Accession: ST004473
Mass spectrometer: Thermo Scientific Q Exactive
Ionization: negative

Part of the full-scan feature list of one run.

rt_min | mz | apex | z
5.43 | 948.006 | 3.9e4 | -
5.45 | 728.006 | 4.3e4 | -
5.48 | 927.009 | 5.1e4 | -
5.48 | 870.679 | 4.3e4 | -
5.57 | 301.108 | 1.0e5 | -
5.65 | 143.028 | 4.4e4 | -
5.67 | 756.505 | 6.7e4 | -
5.67 | 781.675 | 6.6e4 | -
5.67 | 929.007 | 4.6e4 | -
5.67 | 467.982 | 4.0e4 | -
5.69 | 335.125 | 1.7e5 | -
5.69 | 371.102 | 7.8e4 | -
5.69 | 70.965 | 5.0e4 | -
5.69 | 141.030 | 4.4e4 | -
5.69 | 704.500 | 4.2e4 | -
5.69 | 333.110 | 4.0e4 | -
5.72 | 498.657 | 4.6e4 | -
5.77 | 870.678 | 5.1e4 | -
5.77 | 755.506 | 4.9e4 | -
5.86 | 143.027 | 6.5e4 | -
5.86 | 141.029 | 6.4e4 | -
5.86 | 70.965 | 6.1e4 | -
5.89 | 330.980 | 5.1e4 | -
5.94 | 944.512 | 4.3e4 | -
5.94 | 478.661 | 4.1e4 | -
5.94 | 733.996 | 4.0e4 | -
6.01 | 627.991 | 6.0e4 | -
6.01 | 819.671 | 5.9e4 | -
6.01 | 704.501 | 4.0e4 | -
6.01 | 915.513 | 3.9e4 | -
6.06 | 372.304 | 6.6e4 | -
6.06 | 593.501 | 5.9e4 | -
6.06 | 729.005 | 5.5e4 | -
6.08 | 657.335 | 6.0e4 | -
6.08 | 891.507 | 4.3e4 | -
6.10 | 358.480 | 4.5e4 | -
6.10 | 249.978 | 4.1e4 | -
6.13 | 703.501 | 5.6e4 | -
6.15 | 676.002 | 6.3e4 | -
6.15 | 945.510 | 5.1e4 | -
6.15 | 467.982 | 3.9e4 | -
6.20 | 600.490 | 7.4e4 | -
6.20 | 943.347 | 7.4e4 | -
6.20 | 925.011 | 6.8e4 | -
6.20 | 764.007 | 6.8e4 | -
6.20 | 499.989 | 6.1e4 | -
6.20 | 757.503 | 5.8e4 | -
6.20 | 948.005 | 5.1e4 | -
6.20 | 919.508 | 4.9e4 | -
6.20 | 982.009 | 4.9e4 | -
6.20 | 424.992 | 4.5e4 | -
6.20 | 622.665 | 4.4e4 | -
6.20 | 355.485 | 4.1e4 | -
6.22 | 248.080 | 7.1e4 | -
6.22 | 227.087 | 6.0e4 | -
6.22 | 661.994 | 5.7e4 | -
6.22 | 607.660 | 5.3e4 | -
6.22 | 838.340 | 4.3e4 | -
6.25 | 205.039 | 5.4e4 | -
6.25 | 139.059 | 4.6e4 | -
6.27 | 122.061 | 4.0e5 | -
6.27 | 393.278 | 1.2e5 | -
6.27 | 207.044 | 5.5e4 | -
6.27 | 589.992 | 4.2e4 | -
6.30 | 533.660 | 6.0e4 | -
6.30 | 180.947 | 4.7e4 | -
6.30 | 121.053 | 4.2e4 | -
6.32 | 183.061 | 2.5e5 | -
6.37 | 106.041 | 2.9e5 | -
6.37 | 819.672 | 6.1e4 | -
6.39 | 151.059 | 2.4e5 | -
6.39 | 108.046 | 1.3e5 | -
6.39 | 799.342 | 5.4e4 | -
6.39 | 747.004 | 5.3e4 | -
6.39 | 170.071 | 5.0e4 | -
6.39 | 494.484 | 4.6e4 | -
6.42 | 205.047 | 1.4e5 | -
6.42 | 161.047 | 1.1e5 | -
6.42 | 656.669 | 5.8e4 | -
6.42 | 424.992 | 4.8e4 | -
6.44 | 747.667 | 5.2e4 | -
6.44 | 132.954 | 5.1e4 | -
6.46 | 731.334 | 1.2e5 | -
6.49 | 179.094 | 7.6e4 | -
6.49 | 916.511 | 6.7e4 | -
6.49 | 218.934 | 5.5e4 | -
6.49 | 748.337 | 5.3e4 | -
6.49 | 323.011 | 5.2e4 | -
6.49 | 585.998 | 4.8e4 | -
6.49 | 749.002 | 4.6e4 | -
6.49 | 946.508 | 4.1e4 | -
6.49 | 929.006 | 4.0e4 | -
6.51 | 215.071 | 1.1e5 | -
6.51 | 981.343 | 6.8e4 | -
6.51 | 89.043 | 6.3e4 | -
6.51 | 442.659 | 4.8e4 | -
6.54 | 243.082 | 1.3e5 | -
6.54 | 221.041 | 7.1e4 | -
6.54 | 890.010 | 6.9e4 | -
6.54 | 566.999 | 6.8e4 | -
